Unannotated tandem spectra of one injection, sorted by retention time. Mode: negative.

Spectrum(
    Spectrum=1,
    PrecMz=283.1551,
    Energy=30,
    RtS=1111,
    m_z=np.array([201.0253]),
    I=np.array([100])
)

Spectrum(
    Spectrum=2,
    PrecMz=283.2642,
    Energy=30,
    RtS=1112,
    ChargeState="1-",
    m_z=np.array([201.0251, 283.2643]),
    I=np.array([1, 100])
)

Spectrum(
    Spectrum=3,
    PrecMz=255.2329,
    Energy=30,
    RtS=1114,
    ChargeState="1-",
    m_z=np.array([173.0457, 255.2328]),
    I=np.array([1, 100])
)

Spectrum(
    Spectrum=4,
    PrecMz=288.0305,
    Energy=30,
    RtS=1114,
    m_z=np.array([59.0138, 185.9625, 203.9730, 227.9734, 228.9807]),
    I=np.array([100, 4, 13, 19, 3])
)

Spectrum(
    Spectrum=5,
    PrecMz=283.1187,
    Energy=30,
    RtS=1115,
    m_z=np.array([201.0247]),
    I=np.array([100])
)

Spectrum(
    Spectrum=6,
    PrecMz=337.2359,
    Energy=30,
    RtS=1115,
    m_z=np.array([64.0245, 227.1006, 255.2327, 337.2340]),
    I=np.array([16, 16, 100, 23])
)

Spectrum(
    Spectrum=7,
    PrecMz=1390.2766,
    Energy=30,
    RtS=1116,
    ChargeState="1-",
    m_z=np.array([217.5722, 664.6266, 1380.3785]),
    I=np.array([33, 100, 43])
)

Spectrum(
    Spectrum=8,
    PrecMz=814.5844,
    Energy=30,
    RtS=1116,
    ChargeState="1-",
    m_z=np.array([140.0117, 148.9524, 182.7801, 196.0383, 281.2490, 295.2640, 309.2784, 325.3119, 339.3279, 353.3424]),
    I=np.array([8, 26, 4, 6, 100, 22, 17, 6, 7, 35])
)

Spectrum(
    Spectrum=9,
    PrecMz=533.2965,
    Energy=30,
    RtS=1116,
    m_z=np.array([59.0141, 113.0612, 174.8646, 211.9981, 420.9840, 451.4540]),
    I=np.array([35, 41, 28, 34, 33, 100])
)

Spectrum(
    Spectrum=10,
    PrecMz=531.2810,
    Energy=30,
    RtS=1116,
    m_z=np.array([59.0139, 87.0089, 431.0635]),
    I=np.array([99, 100, 74])
)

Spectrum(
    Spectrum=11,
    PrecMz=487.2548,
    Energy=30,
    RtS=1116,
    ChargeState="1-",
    m_z=np.array([59.0138, 139.8151, 200.1631, 240.1938]),
    I=np.array([100, 36, 37, 42])
)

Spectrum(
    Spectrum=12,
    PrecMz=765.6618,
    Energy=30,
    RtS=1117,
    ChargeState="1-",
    m_z=np.array([96.1098, 96.8855, 109.0492, 121.9575, 198.0294, 269.0740, 303.2344, 622.7479, 723.6544, 765.6709]),
    I=np.array([20, 19, 18, 19, 19, 19, 41, 21, 64, 100])
)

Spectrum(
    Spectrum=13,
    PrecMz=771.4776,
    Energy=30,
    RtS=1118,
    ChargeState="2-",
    m_z=np.array([152.9957, 195.5864, 303.2328, 304.2365, 305.2466, 315.1940, 439.2252, 660.5964, 696.6548, 1117.3514]),
    I=np.array([12, 5, 100, 20, 6, 5, 12, 5, 9, 5])
)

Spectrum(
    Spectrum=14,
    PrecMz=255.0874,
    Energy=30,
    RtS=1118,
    m_z=np.array([173.0459]),
    I=np.array([100])
)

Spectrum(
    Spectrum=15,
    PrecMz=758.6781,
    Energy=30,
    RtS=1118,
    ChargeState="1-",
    m_z=np.array([80.1249, 91.2223, 661.9116, 699.6600]),
    I=np.array([29, 28, 30, 100])
)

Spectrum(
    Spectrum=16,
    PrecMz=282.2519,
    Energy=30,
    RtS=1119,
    m_z=np.array([54.2773, 96.3699, 146.3380, 159.2271, 201.0256, 249.7046, 282.2526]),
    I=np.array([5, 6, 6, 7, 12, 6, 100])
)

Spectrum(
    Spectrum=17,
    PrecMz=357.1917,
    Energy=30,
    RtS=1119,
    m_z=np.array([59.0138, 94.0126, 146.0855, 169.9160, 295.7898, 330.1072, 357.1891]),
    I=np.array([100, 31, 29, 32, 29, 34, 61])
)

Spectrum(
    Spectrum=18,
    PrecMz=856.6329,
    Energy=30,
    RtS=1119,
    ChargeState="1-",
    m_z=np.array([97.0666, 100.9335, 158.9753, 167.1646, 267.3104, 391.3502]),
    I=np.array([7, 100, 84, 5, 6, 6])
)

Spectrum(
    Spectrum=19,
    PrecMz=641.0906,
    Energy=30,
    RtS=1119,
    m_z=np.array([80.0635, 94.9972, 173.0255, 195.7715, 452.2187, 463.2514]),
    I=np.array([71, 100, 87, 74, 81, 71])
)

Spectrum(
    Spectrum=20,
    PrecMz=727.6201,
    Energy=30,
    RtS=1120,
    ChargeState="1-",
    m_z=np.array([84.4714, 170.5989, 180.7027, 277.3867, 281.2497, 667.6420]),
    I=np.array([67, 60, 58, 60, 80, 100])
)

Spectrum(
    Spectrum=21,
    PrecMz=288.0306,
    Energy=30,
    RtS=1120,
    m_z=np.array([59.0138, 185.9634, 203.9728, 227.9732, 228.9810]),
    I=np.array([100, 4, 10, 17, 4])
)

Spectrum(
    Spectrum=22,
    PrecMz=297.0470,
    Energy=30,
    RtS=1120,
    m_z=np.array([121.0304, 215.0929, 297.0481]),
    I=np.array([58, 100, 85])
)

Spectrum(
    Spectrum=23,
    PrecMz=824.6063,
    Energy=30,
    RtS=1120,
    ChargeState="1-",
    m_z=np.array([100.9336, 158.8357, 158.9763, 160.8492, 452.8981]),
    I=np.array([100, 17, 80, 17, 19])
)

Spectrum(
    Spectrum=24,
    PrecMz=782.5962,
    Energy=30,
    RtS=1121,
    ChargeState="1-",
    m_z=np.array([100.9333, 138.0683, 158.9753, 207.8477, 300.7699, 722.6633]),
    I=np.array([100, 13, 83, 11, 11, 15])
)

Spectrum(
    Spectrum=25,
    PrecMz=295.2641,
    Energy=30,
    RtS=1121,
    m_z=np.array([295.2287, 295.2651]),
    I=np.array([26, 100])
)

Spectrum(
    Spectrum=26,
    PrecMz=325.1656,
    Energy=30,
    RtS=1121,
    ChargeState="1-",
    m_z=np.array([68.9065, 325.1641]),
    I=np.array([79, 100])
)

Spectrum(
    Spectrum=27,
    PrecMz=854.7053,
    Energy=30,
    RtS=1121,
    m_z=np.array([101.0243, 113.0239, 119.0353, 132.0556, 185.9212, 346.9147, 441.8566, 674.6501, 692.6467]),
    I=np.array([58, 41, 62, 39, 39, 42, 39, 100, 67])
)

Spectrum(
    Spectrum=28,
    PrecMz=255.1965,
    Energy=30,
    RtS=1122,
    m_z=np.array([87.0090, 255.1983]),
    I=np.array([10, 100])
)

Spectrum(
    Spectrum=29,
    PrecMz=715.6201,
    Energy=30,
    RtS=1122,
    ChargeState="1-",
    m_z=np.array([87.0082, 560.1429, 655.6256, 675.9853]),
    I=np.array([61, 57, 100, 59])
)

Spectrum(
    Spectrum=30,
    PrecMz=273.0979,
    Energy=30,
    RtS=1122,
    m_z=np.array([59.0138, 87.0091, 213.0775, 273.0998]),
    I=np.array([93, 59, 100, 64])
)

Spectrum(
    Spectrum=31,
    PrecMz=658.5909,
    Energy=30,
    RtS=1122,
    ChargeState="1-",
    m_z=np.array([73.8909, 87.0087, 108.2828, 118.1447, 130.3820, 294.5073]),
    I=np.array([100, 83, 86, 74, 85, 84])
)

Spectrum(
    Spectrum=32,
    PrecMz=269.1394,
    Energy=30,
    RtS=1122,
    m_z=np.array([143.0719]),
    I=np.array([100])
)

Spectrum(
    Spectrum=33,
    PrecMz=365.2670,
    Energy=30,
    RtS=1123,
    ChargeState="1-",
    m_z=np.array([59.0139, 61.9884, 181.0881, 283.2650, 365.2685]),
    I=np.array([14, 11, 8, 100, 20])
)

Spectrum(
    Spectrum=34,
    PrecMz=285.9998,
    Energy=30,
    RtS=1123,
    m_z=np.array([59.0140, 151.8430]),
    I=np.array([100, 19])
)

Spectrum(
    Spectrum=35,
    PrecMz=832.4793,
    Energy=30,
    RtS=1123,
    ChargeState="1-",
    m_z=np.array([92.1809, 112.5330, 130.2709, 217.8260, 219.5678, 236.7727]),
    I=np.array([85, 84, 89, 90, 100, 96])
)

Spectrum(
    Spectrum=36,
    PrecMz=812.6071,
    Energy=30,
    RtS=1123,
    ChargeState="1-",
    m_z=np.array([87.0088, 100.9340, 145.0509, 158.9754, 179.9992, 281.2484, 379.9793]),
    I=np.array([44, 100, 85, 56, 28, 37, 27])
)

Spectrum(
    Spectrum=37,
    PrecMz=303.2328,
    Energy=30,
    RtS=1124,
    m_z=np.array([59.0138, 87.0086, 138.0765, 303.2352]),
    I=np.array([100, 46, 27, 53])
)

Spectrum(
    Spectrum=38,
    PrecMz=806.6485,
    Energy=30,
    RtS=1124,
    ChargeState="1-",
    m_z=np.array([141.0169, 171.1032, 664.6288]),
    I=np.array([100, 2, 4])
)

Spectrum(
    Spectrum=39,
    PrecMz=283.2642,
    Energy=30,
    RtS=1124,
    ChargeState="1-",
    m_z=np.array([83.0499, 283.2643]),
    I=np.array([1, 100])
)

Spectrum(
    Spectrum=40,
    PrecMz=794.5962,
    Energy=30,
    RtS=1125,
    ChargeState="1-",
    m_z=np.array([97.0659, 100.9335, 101.9337, 129.0193, 129.0562, 158.9754, 159.0663, 159.9773, 664.6244]),
    I=np.array([4, 100, 4, 2, 6, 69, 3, 3, 3])
)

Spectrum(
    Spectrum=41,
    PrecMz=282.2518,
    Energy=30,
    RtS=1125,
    m_z=np.array([201.0260, 239.1287, 239.1625, 255.0072, 282.2522]),
    I=np.array([14, 6, 7, 8, 100])
)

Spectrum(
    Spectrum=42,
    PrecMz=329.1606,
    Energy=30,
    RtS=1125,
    m_z=np.array([59.0139, 87.0088, 143.0719, 329.1629]),
    I=np.array([100, 35, 32, 65])
)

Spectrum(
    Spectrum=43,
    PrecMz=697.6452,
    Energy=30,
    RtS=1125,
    m_z=np.array([383.3594, 384.3577, 394.3966, 411.3876, 412.3838, 426.3965, 427.3989, 455.4319, 637.6249, 697.6545]),
    I=np.array([5, 7, 5, 6, 6, 5, 5, 5, 24, 100])
)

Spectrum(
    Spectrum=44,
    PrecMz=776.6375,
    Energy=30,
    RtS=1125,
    m_z=np.array([90.5592, 110.1903, 141.0169, 389.2554, 716.5903]),
    I=np.array([13, 13, 100, 17, 35])
)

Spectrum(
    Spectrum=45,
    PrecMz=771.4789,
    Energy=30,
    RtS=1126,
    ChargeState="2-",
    m_z=np.array([152.9957, 153.0645, 301.2187, 303.2330, 304.2381, 305.2497, 324.4583, 399.7754, 534.1392, 639.0283]),
    I=np.array([19, 13, 17, 100, 19, 22, 11, 11, 13, 12])
)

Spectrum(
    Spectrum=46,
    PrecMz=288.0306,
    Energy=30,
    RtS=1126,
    m_z=np.array([59.0138, 185.9634, 203.9731, 227.9731, 228.9801]),
    I=np.array([100, 4, 12, 15, 3])
)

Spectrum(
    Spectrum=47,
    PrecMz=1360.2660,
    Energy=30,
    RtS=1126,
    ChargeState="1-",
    m_z=np.array([146.8328, 186.3294, 200.4056, 246.4613, 398.1666, 664.6265]),
    I=np.array([43, 48, 46, 57, 46, 100])
)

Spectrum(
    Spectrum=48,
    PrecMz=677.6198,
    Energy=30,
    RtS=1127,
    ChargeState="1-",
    m_z=np.array([80.9887, 96.4049, 99.4895, 101.1913, 352.8935, 453.1979]),
    I=np.array([78, 88, 78, 100, 80, 92])
)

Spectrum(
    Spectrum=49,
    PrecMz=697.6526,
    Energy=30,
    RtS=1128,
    m_z=np.array([365.3794, 383.3518, 384.3558, 411.3868, 412.3881, 427.3979, 454.4278, 455.4304, 467.4304, 697.6548]),
    I=np.array([3, 5, 6, 8, 10, 4, 5, 8, 6, 100])
)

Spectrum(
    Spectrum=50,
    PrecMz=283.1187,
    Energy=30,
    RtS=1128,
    m_z=np.array([201.0260]),
    I=np.array([100])
)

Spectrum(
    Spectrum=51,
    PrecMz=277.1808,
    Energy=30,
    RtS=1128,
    m_z=np.array([59.0139, 112.8973, 128.9482, 277.1829]),
    I=np.array([47, 21, 20, 100])
)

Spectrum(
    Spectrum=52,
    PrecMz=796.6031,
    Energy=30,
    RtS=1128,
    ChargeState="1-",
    m_z=np.array([182.3583, 186.1325, 375.7808, 731.8026]),
    I=np.array([85, 82, 100, 80])
)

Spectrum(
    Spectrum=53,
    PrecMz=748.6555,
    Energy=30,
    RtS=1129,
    m_z=np.array([80.1155, 83.0259, 112.9860, 215.2557, 285.7872, 323.8372]),
    I=np.array([21, 25, 100, 22, 27, 23])
)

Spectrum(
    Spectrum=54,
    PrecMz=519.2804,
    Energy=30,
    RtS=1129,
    m_z=np.array([59.0141, 61.9884, 113.0608, 256.0532]),
    I=np.array([100, 61, 63, 49])
)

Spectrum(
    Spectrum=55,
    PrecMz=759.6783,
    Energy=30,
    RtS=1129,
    m_z=np.array([152.9965, 277.2186, 279.2331, 280.2377, 303.2331, 304.2381, 305.2496, 439.2265, 698.6546, 699.6650]),
    I=np.array([20, 21, 31, 6, 100, 17, 25, 6, 7, 33])
)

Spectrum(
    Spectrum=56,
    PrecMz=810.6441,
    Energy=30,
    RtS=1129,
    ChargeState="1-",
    m_z=np.array([112.9855, 188.0954, 230.0892, 599.6572]),
    I=np.array([100, 6, 7, 6])
)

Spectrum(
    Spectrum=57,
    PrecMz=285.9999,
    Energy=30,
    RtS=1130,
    m_z=np.array([55.9190, 56.0290, 59.0138, 82.8942, 99.1241, 142.8686, 188.9557, 203.2174, 227.1703, 277.2137]),
    I=np.array([16, 18, 100, 16, 18, 18, 17, 16, 17, 18])
)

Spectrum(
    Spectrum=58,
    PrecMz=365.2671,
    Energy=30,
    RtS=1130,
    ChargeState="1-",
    m_z=np.array([59.0139, 177.8758, 201.0262, 283.2632, 365.2677]),
    I=np.array([11, 9, 9, 100, 15])
)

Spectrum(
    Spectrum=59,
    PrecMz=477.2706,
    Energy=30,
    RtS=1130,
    m_z=np.array([57.0347, 59.0139, 61.9882, 97.0658]),
    I=np.array([27, 100, 31, 53])
)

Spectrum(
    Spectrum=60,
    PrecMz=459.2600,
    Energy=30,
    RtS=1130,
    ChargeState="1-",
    m_z=np.array([59.0139, 113.0602, 150.6829, 180.3966, 231.7110]),
    I=np.array([100, 62, 34, 32, 36])
)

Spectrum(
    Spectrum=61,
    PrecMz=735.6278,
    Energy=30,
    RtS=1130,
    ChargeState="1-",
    m_z=np.array([89.2553, 112.7457, 149.8476, 697.6593]),
    I=np.array([45, 43, 44, 100])
)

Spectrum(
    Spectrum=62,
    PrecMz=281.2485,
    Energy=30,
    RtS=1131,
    m_z=np.array([53.5455, 109.2369, 122.9992, 132.4066, 156.7630, 190.1701, 229.3834, 281.2487]),
    I=np.array([1, 1, 1, 1, 1, 1, 2, 100])
)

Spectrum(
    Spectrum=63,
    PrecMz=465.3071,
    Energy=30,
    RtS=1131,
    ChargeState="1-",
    m_z=np.array([59.0138, 61.9883, 73.9989, 149.1228, 150.1937, 273.1364, 405.2836]),
    I=np.array([100, 15, 7, 7, 9, 8, 36])
)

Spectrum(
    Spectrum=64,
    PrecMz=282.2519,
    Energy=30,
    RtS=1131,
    m_z=np.array([52.1237, 61.8375, 62.3035, 64.9386, 89.2776, 151.7894, 201.0257, 282.2520]),
    I=np.array([7, 6, 6, 7, 6, 7, 17, 100])
)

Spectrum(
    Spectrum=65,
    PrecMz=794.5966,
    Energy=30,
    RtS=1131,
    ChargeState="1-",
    m_z=np.array([88.2097, 123.6190, 140.6988, 140.7747, 236.0900, 284.7962, 294.5117]),
    I=np.array([90, 91, 86, 94, 100, 87, 88])
)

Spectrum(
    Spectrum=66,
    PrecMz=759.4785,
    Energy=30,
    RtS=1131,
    m_z=np.array([152.9966, 277.2161, 279.2346, 294.0227, 303.2329, 304.2375, 305.2498, 439.2280, 698.6620, 699.6682]),
    I=np.array([19, 27, 27, 8, 100, 14, 38, 8, 26, 12])
)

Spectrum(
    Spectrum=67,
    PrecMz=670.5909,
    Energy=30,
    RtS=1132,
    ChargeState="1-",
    m_z=np.array([74.9337, 206.4517, 214.2209, 503.2180]),
    I=np.array([100, 97, 86, 85])
)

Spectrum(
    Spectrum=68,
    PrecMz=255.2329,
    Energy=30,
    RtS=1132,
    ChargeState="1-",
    m_z=np.array([173.0455, 255.2327]),
    I=np.array([1, 100])
)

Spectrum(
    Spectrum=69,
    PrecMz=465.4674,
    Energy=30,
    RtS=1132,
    m_z=np.array([51.9288, 59.0138, 61.9882, 405.2850, 465.4680]),
    I=np.array([1, 11, 2, 4, 100])
)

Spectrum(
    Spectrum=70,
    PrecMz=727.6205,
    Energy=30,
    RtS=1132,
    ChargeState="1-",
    m_z=np.array([117.1591, 121.0300, 281.2483, 284.1334, 465.5640, 587.7805, 667.6447]),
    I=np.array([26, 100, 48, 23, 26, 25, 59])
)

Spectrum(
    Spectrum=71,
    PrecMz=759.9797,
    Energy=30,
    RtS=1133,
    m_z=np.array([100.9346, 152.9962, 277.2186, 279.2342, 303.2340, 304.2352, 305.2479, 439.2254, 452.7681]),
    I=np.array([7, 32, 28, 26, 100, 21, 39, 12, 9])
)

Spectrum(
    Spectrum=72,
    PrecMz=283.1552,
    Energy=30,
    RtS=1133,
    m_z=np.array([201.0255, 283.1573]),
    I=np.array([80, 100])
)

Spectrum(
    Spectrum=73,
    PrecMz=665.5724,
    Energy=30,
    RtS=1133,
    m_z=np.array([172.9383, 258.2724, 423.4056]),
    I=np.array([81, 100, 84])
)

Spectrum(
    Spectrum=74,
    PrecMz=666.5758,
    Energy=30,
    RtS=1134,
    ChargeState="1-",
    m_z=np.array([84.5848, 233.0497]),
    I=np.array([100, 97])
)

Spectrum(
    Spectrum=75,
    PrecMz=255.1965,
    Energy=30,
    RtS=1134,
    m_z=np.array([173.0461, 255.1983]),
    I=np.array([10, 100])
)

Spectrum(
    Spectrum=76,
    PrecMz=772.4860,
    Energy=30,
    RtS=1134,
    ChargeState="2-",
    m_z=np.array([152.9959, 303.2329, 304.2369, 305.2488, 306.2533, 439.2256, 441.2418]),
    I=np.array([15, 100, 17, 38, 5, 15, 5])
)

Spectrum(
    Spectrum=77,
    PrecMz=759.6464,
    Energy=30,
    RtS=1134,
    m_z=np.array([121.0302, 152.9967, 276.1653, 277.2176, 279.2338, 303.2325, 304.2372, 305.2486, 439.2229, 493.4422]),
    I=np.array([14, 28, 8, 23, 30, 100, 14, 44, 9, 8])
)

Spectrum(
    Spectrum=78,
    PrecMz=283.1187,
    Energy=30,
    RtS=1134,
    m_z=np.array([201.0249]),
    I=np.array([100])
)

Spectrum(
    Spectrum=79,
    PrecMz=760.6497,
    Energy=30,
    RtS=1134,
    m_z=np.array([152.9959, 277.2187, 279.2339, 280.2379, 303.2333, 304.2370, 305.2500, 306.2497]),
    I=np.array([29, 35, 29, 18, 100, 45, 49, 17])
)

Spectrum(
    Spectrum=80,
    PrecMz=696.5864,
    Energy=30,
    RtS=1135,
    m_z=np.array([225.2239, 349.3475, 367.3576, 392.3907, 408.3850, 411.3843, 588.6132, 604.6051, 636.6304, 637.6316]),
    I=np.array([2, 5, 4, 18, 3, 3, 6, 7, 100, 10])
)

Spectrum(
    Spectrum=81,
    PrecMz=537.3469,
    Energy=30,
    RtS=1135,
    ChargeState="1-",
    m_z=np.array([59.0139, 61.9884, 130.8534, 477.3229]),
    I=np.array([100, 46, 35, 64])
)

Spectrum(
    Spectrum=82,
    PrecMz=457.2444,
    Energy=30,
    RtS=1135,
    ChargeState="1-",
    m_z=np.array([51.9938, 53.0643, 57.9002, 59.0139]),
    I=np.array([27, 25, 25, 100])
)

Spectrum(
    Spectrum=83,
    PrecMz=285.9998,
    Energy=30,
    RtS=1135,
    m_z=np.array([51.4209, 59.0139, 59.5855, 92.5283, 233.6926, 283.6520]),
    I=np.array([17, 100, 18, 17, 17, 17])
)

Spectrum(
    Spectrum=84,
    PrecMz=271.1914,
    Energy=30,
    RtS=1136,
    m_z=np.array([59.0138, 145.1346, 229.9307, 238.8705, 271.1938]),
    I=np.array([48, 43, 64, 46, 100])
)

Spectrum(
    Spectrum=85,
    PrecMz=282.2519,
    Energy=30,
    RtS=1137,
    m_z=np.array([57.0343, 201.0267, 241.8867, 282.2524]),
    I=np.array([6, 6, 8, 100])
)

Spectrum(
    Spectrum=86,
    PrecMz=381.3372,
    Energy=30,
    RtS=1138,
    m_z=np.array([61.9881, 72.0808, 174.7909, 217.0033, 226.8812, 381.3333]),
    I=np.array([29, 19, 23, 52, 24, 100])
)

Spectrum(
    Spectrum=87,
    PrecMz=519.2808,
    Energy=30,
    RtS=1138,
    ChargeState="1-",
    m_z=np.array([59.0137, 70.9869, 478.3831, 485.1112]),
    I=np.array([100, 37, 39, 37])
)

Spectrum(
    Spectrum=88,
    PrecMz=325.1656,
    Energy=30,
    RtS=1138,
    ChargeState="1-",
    m_z=np.array([50.9836, 66.9357, 183.0413, 210.7817, 281.2123, 325.1687]),
    I=np.array([58, 64, 62, 53, 65, 100])
)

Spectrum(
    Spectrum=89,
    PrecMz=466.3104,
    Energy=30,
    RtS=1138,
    m_z=np.array([59.0138, 61.9884, 396.0382]),
    I=np.array([100, 67, 20])
)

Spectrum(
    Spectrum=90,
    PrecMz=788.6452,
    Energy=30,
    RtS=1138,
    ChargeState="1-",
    m_z=np.array([107.4887, 116.2080, 123.8721, 130.1924, 204.7226, 309.7899]),
    I=np.array([80, 91, 94, 97, 100, 91])
)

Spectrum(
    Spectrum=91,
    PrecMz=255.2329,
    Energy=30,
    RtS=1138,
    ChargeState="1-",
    m_z=np.array([173.0453, 255.2327]),
    I=np.array([1, 100])
)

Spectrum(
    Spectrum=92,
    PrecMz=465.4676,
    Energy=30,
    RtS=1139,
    m_z=np.array([59.0138, 61.9885, 405.2846, 465.4694]),
    I=np.array([100, 11, 39, 47])
)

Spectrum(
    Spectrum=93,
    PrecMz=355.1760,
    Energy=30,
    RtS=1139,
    m_z=np.array([53.0355, 59.0139, 87.0087, 322.7222, 355.1713]),
    I=np.array([66, 100, 63, 58, 85])
)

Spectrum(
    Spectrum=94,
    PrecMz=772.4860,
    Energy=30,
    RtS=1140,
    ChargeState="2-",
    m_z=np.array([152.9960, 259.2430, 303.2330, 304.2349, 305.2481, 306.2539, 429.7791, 439.2255, 564.3717, 712.6774]),
    I=np.array([17, 3, 100, 19, 40, 10, 3, 11, 3, 12])
)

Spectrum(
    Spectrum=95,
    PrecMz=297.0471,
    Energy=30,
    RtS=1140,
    m_z=np.array([121.0281, 169.9187, 215.0922, 257.1015, 281.0186, 297.0468]),
    I=np.array([34, 38, 42, 37, 63, 100])
)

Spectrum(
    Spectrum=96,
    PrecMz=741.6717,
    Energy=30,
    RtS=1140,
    m_z=np.array([253.2175, 395.3933, 396.3960, 438.4318, 439.4326, 451.4378, 645.6371, 680.6502, 681.6557, 682.6631]),
    I=np.array([10, 4, 5, 9, 13, 12, 5, 9, 100, 6])
)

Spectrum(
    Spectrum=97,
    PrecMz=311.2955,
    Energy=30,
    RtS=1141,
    m_z=np.array([59.0139, 142.8957, 223.2069, 267.1977, 267.2399, 311.2982]),
    I=np.array([25, 20, 60, 30, 24, 100])
)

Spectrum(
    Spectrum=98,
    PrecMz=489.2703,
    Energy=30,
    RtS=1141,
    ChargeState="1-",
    m_z=np.array([59.0139, 143.0721, 170.2197, 489.2745]),
    I=np.array([100, 34, 39, 51])
)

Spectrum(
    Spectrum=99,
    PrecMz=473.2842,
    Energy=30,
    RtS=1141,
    m_z=np.array([59.0138, 97.0661, 369.2208, 473.2816]),
    I=np.array([39, 8, 8, 100])
)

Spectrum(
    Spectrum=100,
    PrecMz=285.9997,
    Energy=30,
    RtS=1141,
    m_z=np.array([54.7971, 59.0138, 81.5484, 111.4732, 182.7583, 204.3600]),
    I=np.array([15, 100, 17, 17, 16, 16])
)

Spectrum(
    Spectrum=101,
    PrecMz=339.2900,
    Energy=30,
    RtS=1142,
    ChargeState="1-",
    m_z=np.array([207.7911, 314.2126, 339.2873]),
    I=np.array([13, 15, 100])
)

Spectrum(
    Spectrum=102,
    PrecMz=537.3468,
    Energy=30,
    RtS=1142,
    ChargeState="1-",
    m_z=np.array([59.0138, 92.1971, 100.3490, 107.7530, 192.4399, 477.3304]),
    I=np.array([100, 39, 38, 40, 39, 100])
)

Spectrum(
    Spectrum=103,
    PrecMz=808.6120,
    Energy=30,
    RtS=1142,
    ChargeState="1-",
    m_z=np.array([100.9338, 158.9755, 255.9694, 292.7250, 405.3486, 423.1267, 668.1025]),
    I=np.array([98, 100, 36, 32, 34, 33, 38])
)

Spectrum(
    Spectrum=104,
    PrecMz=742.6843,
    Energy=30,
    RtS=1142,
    m_z=np.array([95.0446, 206.8047, 281.2463, 682.6577, 682.7903]),
    I=np.array([25, 24, 38, 100, 28])
)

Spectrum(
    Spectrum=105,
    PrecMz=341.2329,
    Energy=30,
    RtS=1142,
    m_z=np.array([68.9958, 112.9854, 170.8832, 235.1578, 281.0906, 324.6931, 341.2332]),
    I=np.array([36, 100, 32, 29, 40, 32, 64])
)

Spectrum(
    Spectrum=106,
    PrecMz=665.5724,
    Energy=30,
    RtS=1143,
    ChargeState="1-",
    m_z=np.array([282.9413]),
    I=np.array([100])
)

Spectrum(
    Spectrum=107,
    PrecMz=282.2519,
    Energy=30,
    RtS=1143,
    m_z=np.array([95.8045, 132.6375, 171.2748, 201.0269, 282.2524]),
    I=np.array([5, 5, 6, 10, 100])
)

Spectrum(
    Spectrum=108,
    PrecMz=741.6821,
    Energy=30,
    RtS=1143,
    m_z=np.array([122.8879, 155.8250, 253.2187, 254.2217, 281.2495, 439.4373, 451.4362, 681.6583, 682.6643]),
    I=np.array([8, 7, 12, 8, 10, 17, 13, 100, 11])
)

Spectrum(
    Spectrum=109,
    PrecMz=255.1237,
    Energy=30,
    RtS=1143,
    m_z=np.array([173.0450, 255.1246]),
    I=np.array([100, 88])
)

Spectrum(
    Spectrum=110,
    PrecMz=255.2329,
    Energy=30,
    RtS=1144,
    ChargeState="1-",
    m_z=np.array([172.9584, 173.0449, 255.2327]),
    I=np.array([1, 1, 100])
)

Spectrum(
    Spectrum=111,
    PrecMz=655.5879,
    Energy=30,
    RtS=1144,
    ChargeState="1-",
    m_z=np.array([87.2547, 92.2917, 247.8700, 334.9830, 588.3321]),
    I=np.array([95, 96, 100, 96, 90])
)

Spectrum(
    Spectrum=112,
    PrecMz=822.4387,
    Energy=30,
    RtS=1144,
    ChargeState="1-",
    m_z=np.array([96.2033, 146.3639, 152.2622, 200.0282, 247.9561, 270.6291, 446.2717]),
    I=np.array([76, 76, 80, 100, 80, 81, 79])
)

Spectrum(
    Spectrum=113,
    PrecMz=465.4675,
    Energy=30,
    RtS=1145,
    m_z=np.array([59.0138, 61.9882, 103.8931, 171.8773, 405.2878, 465.4691]),
    I=np.array([100, 17, 6, 6, 38, 91])
)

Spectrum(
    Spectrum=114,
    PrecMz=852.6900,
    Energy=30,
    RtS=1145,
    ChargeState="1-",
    m_z=np.array([114.4493, 141.0168, 310.8575, 354.8862]),
    I=np.array([36, 100, 46, 51])
)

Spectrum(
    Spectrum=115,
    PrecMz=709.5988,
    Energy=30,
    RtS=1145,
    m_z=np.array([78.9641, 193.9791, 241.2174, 379.3982, 397.3696, 424.4200, 425.3997, 468.4429, 480.4452, 649.6332]),
    I=np.array([28, 16, 26, 22, 19, 23, 69, 34, 47, 100])
)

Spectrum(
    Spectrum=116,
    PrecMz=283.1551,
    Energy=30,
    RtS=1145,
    m_z=np.array([201.0254, 283.1570]),
    I=np.array([100, 67])
)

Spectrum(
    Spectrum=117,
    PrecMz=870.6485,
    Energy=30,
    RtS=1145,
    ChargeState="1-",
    m_z=np.array([100.9334, 158.9754, 457.0836, 639.8858]),
    I=np.array([89, 100, 43, 43])
)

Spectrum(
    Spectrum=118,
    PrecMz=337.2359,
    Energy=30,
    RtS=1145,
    m_z=np.array([59.0137, 61.9886, 88.1229, 255.2320]),
    I=np.array([17, 24, 18, 100])
)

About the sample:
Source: Caenorhabditis elegans
MS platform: Thermo Orbitrap ID-X Tribrid
Genotype: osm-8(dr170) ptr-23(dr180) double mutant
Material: whole worms (day 1 adults)
Medium: NGM plates with OP50, 51 mM NaCl
Method: negative mode lipidomics, C18
Time: day 1 adult
Sample: sample source: C.Elegans tissue
Data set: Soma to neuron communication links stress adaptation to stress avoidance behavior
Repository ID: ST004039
